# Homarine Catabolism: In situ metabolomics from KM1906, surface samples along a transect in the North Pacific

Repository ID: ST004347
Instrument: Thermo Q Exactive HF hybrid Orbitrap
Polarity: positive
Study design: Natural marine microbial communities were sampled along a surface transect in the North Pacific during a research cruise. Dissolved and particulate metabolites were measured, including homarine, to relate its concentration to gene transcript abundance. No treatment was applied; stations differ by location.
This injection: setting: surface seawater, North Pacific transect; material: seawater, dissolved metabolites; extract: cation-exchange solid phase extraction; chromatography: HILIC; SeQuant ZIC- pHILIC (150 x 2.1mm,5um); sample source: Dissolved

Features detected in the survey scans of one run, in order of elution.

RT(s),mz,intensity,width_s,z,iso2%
1165,456.883,2.1e4,74,-,-
1166,124.041,2.6e4,30,-,-
1166,356.279,1.8e4,21,-,-
1168,404.859,1.9e4,94,-,-
1168,197.017,1.6e4,57,-,-
1169,383.876,1.5e4,31,-,-
1169,522.873,1.5e4,25,-,-
1170,346.982,1.6e4,6,-,-
1171,274.274,2.1e4,34,-,-
1171,323.910,1.8e4,31,-,-
1173,362.928,1.7e4,59,-,-
1173,165.091,1.6e4,7,-,-
1174,274.937,1.8e4,12,-,-
1174,180.102,1.5e4,30,-,-
1175,186.149,1.7e4,96,-,-
1175,158.097,1.4e4,9,-,-
1177,298.902,1.8e4,45,-,-
1177,121.029,1.8e4,20,-,-
1178,123.055,5.1e4,15,-,-
1178,107.061,4.3e4,9,-,-
1178,127.073,4.0e4,12,-,-
1178,97.051,3.2e4,17,-,-
1178,86.097,2.6e4,7,-,-
1178,115.050,2.5e4,32,-,-
1178,198.185,2.4e4,252,-,-
1178,333.056,2.1e4,48,-,-
1178,261.143,2.1e4,35,-,-
1178,480.857,1.5e4,18,-,-
1178,105.070,1.5e4,35,-,-
1179,159.022,7.1e4,10,-,-
1179,96.056,6.9e4,12,-,-
1179,120.056,6.8e4,11,-,-
1179,69.045,4.9e4,11,-,-
1179,121.051,2.3e4,10,-,-
1179,294.972,2.1e4,33,-,-
1179,84.081,1.6e4,18,-,-
1179,127.062,1.5e4,9,-,-
1179,141.983,1.5e4,13,-,-
1180,99.067,3.4e4,33,-,-
1180,144.081,2.6e4,10,-,-
1180,334.090,2.2e4,45,-,-
1180,322.867,1.5e4,45,-,-
1181,216.159,2.0e4,65,-,-
1181,135.067,1.8e4,21,-,-
1181,182.027,1.7e4,22,-,-
1181,188.948,1.7e4,57,-,-
1181,229.199,1.7e4,5,-,-
1181,153.127,1.6e4,40,-,-
1182,230.140,1.9e4,49,-,-
1183,195.122,1.7e4,35,-,-
1183,149.060,5.3e4,47,-,-
1183,156.991,2.1e4,105,-,-
1183,117.066,1.5e4,49,-,-
1184,77.039,6.7e4,42,-,-
1184,124.041,2.6e4,19,-,-
1184,213.077,2.6e4,25,-,-
1184,211.169,1.8e4,39,-,-
1184,209.154,1.7e4,44,-,-
1184,197.154,1.7e4,53,-,-
1184,99.044,1.6e4,42,-,-
1184,421.873,1.5e4,36,-,-
1185,166.065,2.0e4,22,-,-
1185,169.086,1.9e4,98,-,-
1185,340.268,1.9e4,17,-,-
1185,214.984,1.8e4,77,-,-
1185,158.117,1.6e4,31,-,-
1185,126.091,1.5e4,14,-,-
1186,127.112,2.2e4,211,-,-
1186,165.068,1.6e4,6,-,-
1186,217.097,1.4e4,10,-,-
1187,180.940,1.6e4,34,-,-
1187,240.142,1.5e4,87,-,-
1188,81.070,2.2e4,19,-,-
1188,373.947,1.9e4,60,-,-
1188,109.076,1.7e4,43,-,-
1188,274.122,1.5e4,10,-,-
1188,111.044,1.5e4,15,-,-
1189,227.263,2.1e4,42,-,-
1189,222.950,1.6e4,29,-,-
1189,108.056,1.6e4,57,-,-
1190,127.087,2.6e4,21,-,-
1190,111.117,1.7e4,12,-,-
1190,186.149,1.7e4,38,-,-
1191,136.950,4.9e4,93,-,-
1191,214.905,1.9e4,49,-,-
1191,438.843,1.8e4,35,-,-
1191,198.001,1.7e4,6,-,-
1191,213.278,1.7e4,77,-,-
1191,182.165,1.7e4,53,-,-
1191,473.897,1.6e4,35,-,-
1191,299.943,1.5e4,8,-,-
1192,101.079,1.7e4,54,-,-
1192,164.107,1.5e4,38,-,-
1193,227.265,1.5e4,4,-,-
1195,210.930,1.9e4,62,-,-
1195,125.090,1.6e4,11,-,-
1195,252.928,1.5e4,8,-,-
1195,536.863,1.7e4,18,-,-
1195,195.088,1.4e4,34,-,-
1196,261.121,2.0e4,153,-,-
1196,322.867,1.5e4,21,-,-
1197,217.097,1.6e4,14,-,-
1197,105.070,1.5e4,33,-,-
1198,170.118,1.8e4,47,-,-
1198,102.055,1.7e4,20,-,-
1199,120.024,1.6e4,19,-,-
1200,438.842,1.9e4,7,-,-
1200,138.091,1.6e4,12,-,-
1200,172.116,1.4e4,56,-,-
1201,353.906,1.6e4,24,-,-
1201,318.899,1.4e4,6,-,-
1202,141.051,5.8e4,184,-,-
1202,216.159,1.8e4,33,-,-
1202,249.185,1.5e4,21,-,-
1203,211.170,1.9e4,7,-,-
1203,157.086,1.7e4,25,-,-
1205,124.041,2.5e4,16,-,-
1208,149.117,1.5e4,36,-,-
1209,139.988,3.0e4,105,-,-
1209,276.921,1.6e4,11,-,-
1209,125.108,1.4e4,17,-,-
1209,200.968,2.3e4,117,-,-
1209,340.882,1.9e4,61,-,-
1209,67.042,1.5e4,103,-,-
1209,172.133,1.5e4,7,-,-
1210,119.086,1.5e4,16,-,-
1211,227.261,1.6e4,33,-,-
1211,233.123,1.5e4,29,-,-
1212,77.039,4.3e4,12,-,-
1213,379.901,1.5e4,7,-,-
1214,370.982,1.8e4,44,-,-
1215,480.858,1.7e4,12,-,-
1215,88.022,1.5e4,7,-,-
1217,165.068,1.8e4,7,-,-
1217,89.060,1.6e4,51,-,-
1219,232.114,1.7e4,29,-,-
1220,227.201,1.5e4,10,-,-
1220,97.051,1.5e4,8,-,-
1221,274.274,1.7e4,37,-,-
1221,212.212,1.5e4,43,-,-
1222,300.928,1.7e4,60,-,-
1224,86.097,1.6e4,9,-,-
1224,421.873,1.6e4,58,-,-
1224,198.944,1.6e4,9,-,-
1224,108.045,1.5e4,10,-,-
1224,138.091,1.5e4,38,-,-
1224,172.170,1.4e4,5,-,-
1224,124.041,3.0e4,23,-,-
1225,70.041,1.6e4,52,-,-
1226,276.921,1.6e4,7,-,-
1226,133.101,1.6e4,6,-,-
1227,128.071,1.8e4,6,-,-
1228,135.067,1.9e4,53,-,-
1228,89.060,1.7e4,74,-,-
1228,335.978,1.7e4,24,-,-
1228,462.147,1.7e4,70,-,-
1228,473.897,1.5e4,10,-,-
1229,356.280,1.5e4,6,-,-
1229,304.937,1.5e4,21,-,-
1229,300.977,1.5e4,4,-,-
1230,173.081,1.5e4,31,-,-
1231,136.950,5.9e4,86,-,-
1231,151.097,2.2e4,31,-,-
1231,170.154,1.8e4,337,-,-
1231,420.332,1.7e4,95,-,-
1231,370.982,1.7e4,28,-,-
1232,179.064,1.7e4,48,-,-
1233,340.268,1.4e4,35,-,-
1234,93.041,1.7e4,11,-,-
1234,322.867,1.7e4,22,-,-
1235,124.041,2.2e4,14,-,-
1236,123.081,1.9e4,81,-,-
1237,316.188,1.9e4,58,-,-
1237,72.045,1.6e4,17,-,-
1237,182.027,1.9e4,41,-,-
1238,249.185,1.6e4,33,-,-
1239,230.140,1.8e4,19,-,-
1239,159.149,1.6e4,38,-,-
1239,496.872,1.5e4,13,-,-
1240,164.971,1.9e4,32,-,-
1242,383.876,1.6e4,50,-,-
1244,276.921,1.6e4,31,-,-
1245,265.177,1.8e4,43,-,-
1246,172.116,1.5e4,31,-,-
1247,124.041,2.1e4,20,-,-
1248,237.076,1.5e4,36,-,-
1248,183.138,1.5e4,35,-,-
1249,82.014,1.8e4,11,-,-
1250,185.154,2.1e4,179,-,-
1250,353.906,1.5e4,16,-,-
1250,180.940,1.5e4,41,-,-
1251,77.039,5.3e4,45,-,-
1251,552.871,1.8e4,86,-,-
1251,367.094,1.7e4,18,-,-
1251,473.897,1.5e4,23,-,-
1251,355.369,1.5e4,10,-,-
1252,125.108,1.6e4,19,-,-
1252,99.044,1.7e4,14,-,-
1253,144.081,1.5e4,54,-,-
1254,233.122,1.8e4,29,-,-
1254,204.123,1.6e4,8,-,-
1254,170.118,1.5e4,20,-,-
1255,323.910,1.6e4,37,-,-
1255,246.923,1.5e4,6,-,-
1255,97.051,1.5e4,9,-,-
1256,60.058,2.4e4,52,-,-
1258,111.044,1.8e4,37,-,-
1259,362.929,1.8e4,78,-,-
1260,81.070,1.6e4,56,-,-
1261,249.185,1.7e4,7,-,-
1261,440.906,1.5e4,22,-,-
1262,398.913,2.2e4,36,-,-
1262,72.045,1.8e4,18,-,-
1262,230.175,1.7e4,42,-,-
1262,114.055,1.5e4,10,-,-
1262,214.984,1.5e4,10,-,-
1263,67.042,2.2e4,23,-,-
1264,165.068,1.7e4,20,-,-
1264,172.097,1.5e4,14,-,-
1264,170.154,1.4e4,46,-,-
1265,412.889,1.8e4,29,-,-
1266,124.041,2.0e4,29,-,-
1266,113.096,1.8e4,34,-,-
1267,218.984,1.7e4,88,-,-
1269,181.939,2.6e4,27,-,-
1269,179.064,1.5e4,17,-,-
1269,414.836,1.5e4,13,-,-
1270,195.122,1.8e4,65,-,-
1270,222.966,1.7e4,7,-,-
1271,259.916,1.8e4,25,-,-
1272,336.859,2.2e4,35,-,-
1273,150.091,1.6e4,7,-,-
1273,496.871,1.5e4,28,-,-
1273,251.985,1.5e4,29,-,-
1274,170.118,1.6e4,21,-,-
1275,227.261,2.0e4,64,-,-
1277,124.041,1.8e4,32,-,-
1277,124.004,1.6e4,17,-,-
1277,230.140,1.5e4,48,-,-
1278,229.199,1.6e4,48,-,-
1278,302.881,1.5e4,14,-,-
1278,156.077,1.5e4,8,-,-
1278,207.018,1.5e4,18,-,-
1279,100.025,1.9e4,102,-,-
1279,111.039,1.8e4,6,-,-
1280,232.114,1.8e4,48,-,-
1280,119.062,1.5e4,38,-,-
1283,159.149,2.0e4,32,-,-
1283,392.960,1.9e4,33,-,-
1283,256.984,1.6e4,39,-,-
1283,236.898,1.5e4,7,-,-
1284,230.175,1.7e4,24,-,-
1284,218.895,1.7e4,71,-,-
1284,258.916,1.7e4,35,-,-
1284,214.984,1.6e4,14,-,-
1284,234.115,1.6e4,12,-,-
1284,125.090,1.5e4,8,-,-
1285,358.877,1.7e4,8,-,-
1286,156.077,1.7e4,16,-,-
1286,423.869,1.6e4,6,-,-
1286,82.014,1.6e4,48,-,-
1286,111.117,1.5e4,59,-,-
1288,73.065,1.6e4,9,-,-
1290,101.079,1.7e4,29,-,-
1290,102.055,1.6e4,7,-,-
1290,117.066,1.5e4,62,-,-
1291,90.092,5.7e4,399,-,-
1291,362.928,2.0e4,11,-,-
1291,220.931,1.6e4,30,-,-
1292,440.906,1.5e4,33,-,-
1293,421.873,1.7e4,51,-,-
1293,552.871,1.6e4,10,-,-
1293,124.041,2.7e4,23,-,-
1293,186.149,1.9e4,72,-,-
1293,200.201,1.9e4,10,-,-
1293,184.170,1.8e4,66,-,-
1293,180.940,1.6e4,20,-,-
1294,274.994,1.7e4,10,-,-
1294,380.859,1.5e4,29,-,-
1295,239.932,1.6e4,35,-,-
1296,213.160,1.9e4,38,-,-
1297,373.946,1.8e4,35,-,-
1297,195.138,1.7e4,29,-,-
1297,233.122,1.6e4,27,-,-
1298,67.042,1.7e4,31,-,-
1298,227.262,1.5e4,9,-,-
1299,306.852,1.7e4,6,-,-
1299,301.884,1.6e4,14,-,-
1299,475.893,1.6e4,23,-,-
1299,151.097,1.5e4,19,-,-
1300,125.060,1.5e4,28,-,-
1301,116.107,7.0e4,46,-,-
1301,447.925,1.5e4,5,-,-
1302,163.033,1.5e4,7,-,-
1303,304.937,1.5e4,17,-,-
1304,318.899,2.3e4,13,-,-
1304,197.154,1.7e4,13,-,-
1305,183.138,1.6e4,11,-,-
1305,149.117,1.6e4,51,-,-
1305,249.185,1.5e4,48,-,-
1306,232.114,1.8e4,23,-,-
1306,158.118,1.7e4,44,-,-
1306,240.142,1.5e4,14,-,-
1308,124.043,1.6e4,13,-,-
1308,172.116,1.4e4,7,-,-
1309,73.065,1.6e4,17,-,-
1309,135.067,1.5e4,26,-,-
1310,138.091,1.6e4,18,-,-
1311,212.212,1.5e4,5,-,-
1312,184.170,1.6e4,17,-,-
1313,143.154,1.8e4,20,-,-
1313,379.901,1.4e4,10,-,-
1314,302.881,1.7e4,24,-,-
1316,184.920,2.3e4,52,-,-
1316,370.982,2.0e4,45,-,-
1316,299.943,1.9e4,17,-,-
1316,333.055,1.7e4,6,-,-
